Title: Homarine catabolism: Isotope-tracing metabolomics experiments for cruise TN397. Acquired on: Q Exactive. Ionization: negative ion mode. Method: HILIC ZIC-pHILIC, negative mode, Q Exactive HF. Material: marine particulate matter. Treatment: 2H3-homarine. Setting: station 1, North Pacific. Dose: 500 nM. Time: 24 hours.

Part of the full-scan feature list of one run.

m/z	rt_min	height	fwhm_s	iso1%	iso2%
98.9656	22.76	4.0e5	15	-	-
129.0910	22.76	1.1e5	50	-	-
61.0174	22.79	2.7e5	7	-	-
156.9076	22.82	3.7e4	15	-	-
61.0271	22.85	7.8e4	24	-	-
134.9809	22.90	1.2e5	32	-	-
61.0040	22.90	6.6e4	16	-	-
144.9745	22.92	3.9e4	24	-	-
61.0368	22.93	5.5e4	13	-	-
61.0085	22.95	1.1e5	6	-	-
211.9116	22.99	4.6e4	8	-	-
212.2355	22.99	3.7e4	5	-	-
61.0019	23.01	1.6e5	5	-	-
131.0353	23.01	1.2e5	6	-	-
93.0082	23.01	1.2e5	4	-	-
120.0192	23.01	6.5e4	4	-	-
61.0359	23.03	9.7e4	18	-	-
191.9750	23.03	7.2e4	65	-	-
61.1153	23.04	1.6e5	23	-	-
192.9719	23.09	7.0e4	77	-	-
97.0395	23.12	1.8e5	38	-	-
61.1153	23.12	1.6e5	8	-	-
61.0270	23.12	7.7e4	14	-	-
271.9005	23.14	4.5e4	26	-	-
117.0910	23.14	3.7e4	30	-	-
122.0349	23.15	2.8e5	7	-	-
206.9519	23.19	1.8e5	141	-	-
190.9181	23.19	4.5e4	39	-	-
150.0663	23.22	9.6e4	10	-	-
122.0348	23.25	2.0e5	5	-	-
75.9934	23.27	3.7e5	186	-	-
84.0079	23.27	1.0e5	15	-	-
133.9841	23.28	1.4e5	147	-	-
88.0028	23.28	1.1e5	109	-	-
123.0553	23.28	1.0e5	20	-	-
143.0704	23.28	5.0e4	16	-	-
114.0185	23.30	1.1e5	14	-	-
190.9742	23.31	1.7e5	98	-	-
263.9119	23.34	4.6e4	18	-	-
61.0013	23.38	3.1e5	7	-	-
117.9276	23.38	3.7e4	12	-	-
61.0175	23.39	3.2e5	7	-	-
208.9495	23.39	6.5e4	87	-	-
94.0286	23.41	1.0e5	21	-	-
94.9919	23.44	2.7e5	58	-	-
177.0412	23.44	4.7e4	13	-	-
112.9981	23.45	9.7e4	49	-	-
124.0392	23.48	4.1e4	10	-	-
92.9662	23.50	3.8e4	7	-	-
121.0284	23.52	2.5e5	47	-	-
61.0087	23.52	1.4e5	18	-	-
68.0242	23.52	5.1e4	16	-	-
172.0066	23.52	4.1e4	8	-	-
207.9528	23.53	5.6e4	37	-	-
188.0571	23.53	4.6e4	13	-	-
138.9134	23.53	4.0e4	40	-	-
107.0432	23.55	1.3e5	20	-	-
61.9982	23.55	9.2e4	7	-	-
95.9790	23.55	7.4e4	39	-	-
108.0555	23.55	7.0e4	19	-	-
172.0620	23.55	4.2e4	22	-	-
112.0505	23.55	3.8e4	6	-	-
90.0086	23.56	1.3e5	15	-	-
61.0087	23.56	1.1e5	4	-	-
164.9386	23.59	9.0e4	101	-	-
136.0143	23.59	4.0e4	9	-	-
152.9827	23.63	3.8e4	7	-	-
125.0345	23.64	3.4e5	20	-	-
94.0396	23.64	4.2e4	23	-	-
134.9809	23.66	1.6e5	119	-	-
61.0088	23.66	1.1e5	5	-	-
149.9618	23.66	7.2e4	59	-	-
186.0778	23.66	5.3e4	26	-	-
124.0393	23.66	5.0e4	7	-	-
94.9919	23.67	2.7e5	17	-	-
180.0772	23.67	4.3e4	15	-	-
190.9181	23.69	5.5e4	14	-	-
272.9243	23.69	4.6e4	13	-	-
119.0604	23.72	4.8e4	12	-	-
135.0383	23.73	4.1e4	7	-	-
99.0188	23.75	4.0e5	23	-	-
120.9712	23.75	5.3e4	28	-	-
112.9844	23.77	5.0e4	32	-	-
199.1699	23.77	4.3e4	11	-	-
188.0572	23.77	4.2e4	7	-	-
94.9919	23.78	3.3e5	7	-	-
93.0446	23.80	6.1e4	18	-	-
132.0192	23.81	5.5e4	17	-	-
96.0272	23.81	4.0e4	6	-	-
172.0509	23.81	3.8e4	14	-	-
94.0286	23.83	2.4e5	16	-	-
157.0511	23.83	1.3e5	89	-	-
171.0668	23.83	1.2e5	98	-	-
227.0574	23.83	4.8e4	27	-	-
77.0133	23.83	4.2e4	10	-	-
94.9631	23.86	1.2e5	45	-	-
115.0290	23.86	3.8e4	9	-	-
61.0272	23.87	1.1e5	28	-	-
154.0249	23.89	4.1e4	7	-	-
146.0542	23.89	4.1e4	10	-	-
108.0273	23.90	6.8e4	74	-	-
96.0443	23.90	6.7e4	48	-	-
108.0443	23.90	5.0e4	24	-	-
117.0199	23.90	4.8e4	11	-	-
90.0086	23.92	2.4e5	26	-	-
144.0558	23.92	9.6e4	30	-	-
61.0044	23.92	9.3e4	7	-	-
221.0677	23.92	6.7e4	34	-	-
216.0887	23.92	6.5e4	13	-	-
158.0351	23.92	5.8e4	24	-	-
209.0675	23.92	5.4e4	10	-	-
181.0724	23.92	5.0e4	12	-	-
189.0413	23.92	4.9e4	9	-	-
176.0571	23.92	4.9e4	8	-	-
106.0158	23.92	4.5e4	18	-	-
124.1019	23.92	3.9e4	10	-	-
98.0348	23.94	2.1e5	20	-	-
142.0400	23.94	5.2e4	22	-	-
164.0821	23.94	4.1e4	15	-	-
61.1153	23.95	2.2e5	13	-	-
116.0787	23.97	4.2e4	6	-	-
160.0619	23.98	5.8e4	48	-	-
61.9981	24.00	9.9e4	39	-	-
68.0242	24.00	5.6e4	10	-	-
165.0297	24.00	4.5e4	22	-	-
121.0285	24.01	2.9e5	11	-	-
115.0026	24.01	5.5e4	6	-	-
99.0439	24.01	5.3e4	15	-	-
227.0573	24.01	5.1e4	9	-	-
117.0546	24.01	4.3e4	15	-	-
104.0342	24.01	3.7e4	10	-	-
61.0088	24.03	1.8e5	40	-	-
129.0547	24.03	1.0e5	93	-	-
91.0389	24.03	8.7e4	17	-	-
188.0572	24.03	7.0e4	67	-	-
228.0697	24.03	7.0e4	53	-	-
121.0032	24.03	6.2e4	42	-	-
91.0306	24.03	6.0e4	11	-	-
90.0185	24.03	4.9e4	11	-	-
127.0390	24.03	4.0e4	6	-	-
214.0798	24.04	9.4e4	20	-	-
201.0777	24.04	7.4e4	47	-	-
100.9981	24.04	6.1e4	22	-	-
218.0679	24.04	5.5e4	8	-	-
123.0077	24.04	4.8e4	10	-	-
108.0385	24.04	4.4e4	29	-	-
174.9404	24.04	4.3e4	7	-	-
172.0065	24.04	4.1e4	14	-	-
133.0509	24.06	1.9e5	89	-	-
189.0776	24.06	1.7e5	66	-	-
133.0590	24.06	6.6e4	43	-	-
61.9882	24.06	6.4e4	7	-	-
92.0130	24.06	5.9e4	6	-	-
232.0838	24.06	4.2e4	19	-	-
61.0173	24.07	3.5e5	7	-	-
127.0502	24.07	2.5e5	31	-	-
137.0539	24.07	9.7e4	43	-	-
173.0825	24.07	6.4e4	76	-	-
207.0883	24.07	5.7e4	22	-	-
106.0159	24.07	5.6e4	14	-	-
196.0721	24.07	4.4e4	26	-	-
153.0409	24.07	4.3e4	20	-	-
158.0351	24.07	3.8e4	4	-	-
138.0663	24.09	2.0e5	83	-	-
159.0667	24.09	1.5e5	83	-	-
112.0141	24.09	1.0e5	57	-	-
157.0112	24.09	6.5e4	75	-	-
83.0319	24.09	6.3e4	14	-	-
103.0137	24.09	5.4e4	5	-	-
131.9905	24.09	4.6e4	8	-	-
135.0666	24.11	5.1e4	17	-	-
209.0675	24.12	4.9e4	20	-	-
200.0573	24.12	4.4e4	14	-	-
93.0002	24.14	7.7e4	107	-	-
93.0195	24.15	7.8e4	25	-	-
186.0778	24.15	5.6e4	29	-	-
143.0704	24.15	5.6e4	41	-	-
198.0225	24.15	4.7e4	17	-	-
124.1248	24.15	3.9e4	6	-	-
82.9598	24.17	7.4e4	45	-	-
68.0242	24.17	6.0e4	8	-	-
192.9718	24.17	5.5e4	38	-	-
94.0035	24.18	2.1e5	52	-	-
108.0556	24.18	9.4e4	79	-	-
125.0710	24.18	4.8e4	16	-	-
117.0447	24.18	4.1e4	12	-	-
121.0508	24.20	2.6e5	89	-	-
159.0302	24.20	6.9e4	74	-	-
172.0621	24.20	6.3e4	77	-	-
165.0298	24.20	5.9e4	48	-	-
113.0233	24.20	5.8e4	43	-	-
195.0518	24.20	4.6e4	27	-	-
89.0133	24.22	1.6e5	50	-	-
166.0250	24.22	6.4e4	57	-	-
142.0401	24.22	4.5e4	10	-	-
150.0300	24.23	2.5e5	66	-	-
162.0665	24.23	1.9e5	58	-	-
174.0665	24.23	7.7e4	30	-	-
140.0343	24.23	6.5e4	68	-	-
138.0380	24.23	4.8e4	9	-	-
